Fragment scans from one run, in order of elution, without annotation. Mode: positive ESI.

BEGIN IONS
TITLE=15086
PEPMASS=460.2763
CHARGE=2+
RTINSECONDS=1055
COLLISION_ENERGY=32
85.029 129
91.039 147
97.029 169
127.040 94
145.050 63
176.969 52
236.993 75
237.987 106
252.269 80
264.268 999
265.272 148
279.002 59
279.999 74
282.278 64
302.808 44
304.002 63
322.008 75
339.205 90
381.031 79
382.032 97
399.222 108
520.506 105
END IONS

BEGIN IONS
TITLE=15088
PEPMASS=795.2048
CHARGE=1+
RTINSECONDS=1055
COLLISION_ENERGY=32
67.055 47
80.948 84
86.096 75
184.074 158
215.802 46
252.268 69
264.269 999
265.271 76
437.199 59
691.082 64
795.216 529
END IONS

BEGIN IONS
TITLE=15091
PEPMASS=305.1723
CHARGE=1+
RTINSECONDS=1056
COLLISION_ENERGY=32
51.940 130
67.935 219
84.938 86
102.948 52
184.863 53
201.865 256
202.874 650
203.880 183
216.889 117
217.860 75
218.868 790
219.875 279
220.884 999
221.884 102
230.868 88
232.882 73
234.900 177
242.905 139
272.953 45
276.854 41
277.847 67
290.963 304
END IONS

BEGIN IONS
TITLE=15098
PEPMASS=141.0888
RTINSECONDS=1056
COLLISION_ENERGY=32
64.936 38
79.013 46
80.946 105
81.070 34
95.009 206
97.933 47
98.955 43
109.025 60
109.064 35
112.956 54
113.019 609
114.092 62
116.966 80
127.015 249
127.035 999
130.982 87
END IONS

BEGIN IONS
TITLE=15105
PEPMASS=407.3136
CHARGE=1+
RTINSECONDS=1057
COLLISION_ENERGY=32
80.948 10
250.917 8
343.199 8
407.314 999
END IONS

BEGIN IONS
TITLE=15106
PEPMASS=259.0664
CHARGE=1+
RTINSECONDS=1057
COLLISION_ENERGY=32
51.940 37
67.935 49
167.019 122
170.117 38
183.015 70
185.030 298
197.029 165
201.025 90
201.867 81
203.881 38
213.026 35
215.040 999
218.868 131
219.876 165
220.882 46
227.048 99
231.036 71
245.050 942
END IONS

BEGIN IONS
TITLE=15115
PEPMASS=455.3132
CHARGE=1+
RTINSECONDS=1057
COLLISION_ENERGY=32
120.993 25
203.884 37
244.262 23
302.796 32
329.172 28
455.318 999
END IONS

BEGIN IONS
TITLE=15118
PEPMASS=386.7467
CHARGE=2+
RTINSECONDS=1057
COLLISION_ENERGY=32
54.209 212
74.453 225
80.948 345
87.081 275
88.685 250
115.039 999
134.118 220
142.516 211
184.074 285
191.139 217
266.733 237
297.171 397
372.934 353
378.241 273
END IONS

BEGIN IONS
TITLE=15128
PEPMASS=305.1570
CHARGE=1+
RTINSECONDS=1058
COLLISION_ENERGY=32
51.940 60
67.935 88
84.938 32
102.948 23
184.864 22
201.865 112
202.874 267
203.880 90
216.890 45
217.855 31
218.868 341
219.875 120
220.884 425
221.883 42
230.866 38
232.886 27
234.900 71
242.905 60
248.879 20
277.853 27
290.963 119
305.158 999
END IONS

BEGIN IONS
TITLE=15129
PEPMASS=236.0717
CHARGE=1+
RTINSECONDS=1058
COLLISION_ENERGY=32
51.940 169
80.948 116
83.930 181
90.977 74
101.940 109
104.949 97
105.034 110
106.944 106
106.964 144
107.962 999
108.960 258
119.950 110
125.972 362
127.968 131
130.944 153
174.006 657
175.997 155
176.022 370
189.958 102
193.998 95
207.967 254
221.955 152
END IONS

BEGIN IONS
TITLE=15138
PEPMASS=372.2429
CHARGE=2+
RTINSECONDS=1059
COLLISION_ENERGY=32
80.948 35
86.096 37
90.976 59
100.113 34
184.074 36
203.874 90
221.883 32
256.002 38
283.264 999
287.931 33
293.921 38
305.944 167
306.937 38
311.931 77
323.954 210
325.946 34
340.178 36
363.239 77
END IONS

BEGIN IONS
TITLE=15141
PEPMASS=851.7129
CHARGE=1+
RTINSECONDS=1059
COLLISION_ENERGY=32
67.054 62
81.070 80
83.086 43
85.101 33
95.086 68
109.101 43
121.101 32
184.074 51
549.489 51
569.468 39
571.477 77
573.494 62
595.456 67
597.501 55
851.710 999
END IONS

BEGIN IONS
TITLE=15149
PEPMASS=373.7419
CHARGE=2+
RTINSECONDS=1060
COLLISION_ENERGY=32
64.242 106
73.994 102
80.948 159
90.976 347
184.074 244
204.875 138
283.263 266
284.267 999
306.944 226
324.951 299
341.189 154
345.839 114
360.210 171
END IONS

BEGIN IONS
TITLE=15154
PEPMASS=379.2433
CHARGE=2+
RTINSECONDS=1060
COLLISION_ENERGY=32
64.886 99
71.085 100
81.070 93
86.097 204
97.718 92
102.984 218
120.996 655
171.528 87
184.074 999
193.017 174
256.004 137
264.266 115
334.560 99
341.406 140
347.171 277
350.413 296
350.928 130
363.241 307
363.734 223
370.248 96
370.743 162
END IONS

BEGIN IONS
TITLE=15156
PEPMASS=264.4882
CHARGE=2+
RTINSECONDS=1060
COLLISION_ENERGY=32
57.935 99
72.937 86
74.937 152
96.938 91
135.970 87
146.975 185
206.868 82
208.882 117
209.876 131
210.880 154
220.445 215
227.452 999
227.951 274
229.449 90
229.953 75
234.461 384
234.960 152
236.457 411
236.956 143
243.466 178
243.965 77
289.917 174
END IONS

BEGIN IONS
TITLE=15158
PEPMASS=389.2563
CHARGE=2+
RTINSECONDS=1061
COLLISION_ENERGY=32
64.978 53
69.071 57
80.948 186
86.097 145
104.108 56
111.117 70
184.073 999
184.108 79
259.002 79
286.145 225
286.653 78
287.154 144
293.151 62
346.922 77
357.149 137
363.740 156
364.237 263
364.737 489
373.743 121
380.751 59
389.262 827
END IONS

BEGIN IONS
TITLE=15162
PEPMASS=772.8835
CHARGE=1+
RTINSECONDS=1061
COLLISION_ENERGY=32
86.096 101
125.000 59
184.074 999
END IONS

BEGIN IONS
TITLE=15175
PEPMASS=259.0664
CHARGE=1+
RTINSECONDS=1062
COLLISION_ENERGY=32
51.940 30
67.935 50
80.948 39
167.019 118
183.015 74
185.030 289
197.029 148
201.025 62
201.866 72
203.882 43
213.028 68
215.040 999
218.869 145
219.876 159
220.884 47
227.049 87
231.035 61
245.051 975
END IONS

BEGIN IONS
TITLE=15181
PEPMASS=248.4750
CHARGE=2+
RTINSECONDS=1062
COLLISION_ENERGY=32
62.292 176
99.044 346
116.984 248
146.973 332
147.991 355
159.065 877
175.989 169
186.006 271
188.023 999
189.007 481
217.010 231
220.041 170
220.444 369
227.453 975
227.952 273
229.448 264
233.154 413
234.033 358
235.014 247
236.457 410
289.918 175
302.812 223
END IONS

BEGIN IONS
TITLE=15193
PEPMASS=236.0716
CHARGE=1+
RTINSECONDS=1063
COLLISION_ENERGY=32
51.940 132
80.948 112
82.945 103
83.930 235
101.941 100
106.964 148
107.962 999
108.959 203
119.951 100
125.972 360
127.968 187
130.944 213
144.958 97
174.007 704
175.997 185
176.023 357
189.956 108
193.999 97
207.968 165
208.048 116
221.956 155
222.029 101
END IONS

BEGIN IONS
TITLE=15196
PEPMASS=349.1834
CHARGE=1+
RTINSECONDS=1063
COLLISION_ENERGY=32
80.947 8
139.015 18
196.974 8
200.879 38
216.871 34
218.891 36
228.872 8
272.982 63
292.246 8
302.796 10
302.948 41
320.962 54
349.183 999
END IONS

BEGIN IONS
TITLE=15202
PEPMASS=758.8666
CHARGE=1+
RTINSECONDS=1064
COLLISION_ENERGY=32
86.096 91
125.001 98
184.073 944
264.269 340
265.271 187
302.814 75
338.189 101
339.201 135
339.289 124
340.207 155
341.206 421
357.204 149
358.212 117
399.218 744
400.220 999
411.223 175
412.219 328
437.912 75
439.925 112
502.255 97
578.436 121
598.882 119
END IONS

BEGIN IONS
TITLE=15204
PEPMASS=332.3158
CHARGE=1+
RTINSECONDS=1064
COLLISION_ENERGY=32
182.886 187
198.880 292
199.889 457
200.897 597
213.905 621
214.913 418
215.880 235
216.892 637
217.897 208
218.867 368
220.883 189
227.922 132
228.892 148
231.913 149
256.923 158
268.960 338
269.968 999
270.281 168
286.932 239
300.948 202
317.988 148
318.961 188
END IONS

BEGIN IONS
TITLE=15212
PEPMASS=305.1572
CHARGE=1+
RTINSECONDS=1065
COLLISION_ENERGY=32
51.940 61
67.935 122
84.938 38
102.948 29
201.866 131
202.873 324
203.880 102
216.889 56
217.856 34
218.868 410
219.876 143
220.884 500
221.883 54
230.868 37
232.884 31
234.900 79
242.905 74
272.952 27
276.853 25
277.851 28
290.963 155
305.158 999
END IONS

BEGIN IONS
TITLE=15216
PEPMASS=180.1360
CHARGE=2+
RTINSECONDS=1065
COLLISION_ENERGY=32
67.935 85
83.930 149
91.967 100
93.946 86
104.948 81
106.980 96
119.964 99
120.979 135
127.956 483
133.977 318
134.955 89
134.978 130
137.973 83
144.959 113
145.967 999
149.024 169
149.973 109
151.988 240
159.982 151
163.039 126
163.977 435
177.994 91
END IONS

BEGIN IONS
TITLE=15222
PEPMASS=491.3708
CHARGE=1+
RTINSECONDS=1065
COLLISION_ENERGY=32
80.948 26
149.061 12
229.788 14
252.271 62
253.271 15
266.961 14
302.814 16
391.327 21
435.310 15
491.374 999
END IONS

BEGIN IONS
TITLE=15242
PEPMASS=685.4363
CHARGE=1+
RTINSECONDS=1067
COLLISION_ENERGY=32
69.050 10
80.948 14
184.075 48
264.265 23
265.273 14
302.809 13
685.434 999
END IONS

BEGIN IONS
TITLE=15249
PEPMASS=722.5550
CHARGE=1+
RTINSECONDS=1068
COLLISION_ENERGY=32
60.081 102
80.947 29
184.074 185
722.554 999
END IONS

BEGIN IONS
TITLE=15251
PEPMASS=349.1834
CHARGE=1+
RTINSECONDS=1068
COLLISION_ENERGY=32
80.948 13
82.945 12
139.015 26
199.872 10
200.878 45
216.874 40
218.891 38
272.981 79
302.781 11
302.945 51
303.956 8
320.956 55
349.183 999
END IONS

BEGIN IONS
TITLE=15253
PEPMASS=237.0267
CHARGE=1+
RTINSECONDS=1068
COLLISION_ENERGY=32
71.049 236
73.047 175
76.932 114
82.944 131
93.935 105
94.943 107
106.944 485
107.052 134
108.959 999
120.958 115
122.974 104
126.969 126
148.973 128
150.989 95
160.973 100
161.009 96
191.020 190
204.999 106
207.067 208
209.030 127
222.955 166
223.064 962
END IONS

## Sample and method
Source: Homo sapiens
Instrument: Thermo Q Exactive HF-X Orbitrap
Preparation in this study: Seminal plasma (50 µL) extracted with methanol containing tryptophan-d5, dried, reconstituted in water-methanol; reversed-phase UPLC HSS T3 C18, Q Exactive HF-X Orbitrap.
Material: seminal plasma
Clinical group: low semen quality
Birth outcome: Live birth
Run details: chromatography: Reversed phase; Acquity UPLC HSS T3 C18 (100 x 2.1mm, 1.8um); seminal quality: LSQ
Dataset: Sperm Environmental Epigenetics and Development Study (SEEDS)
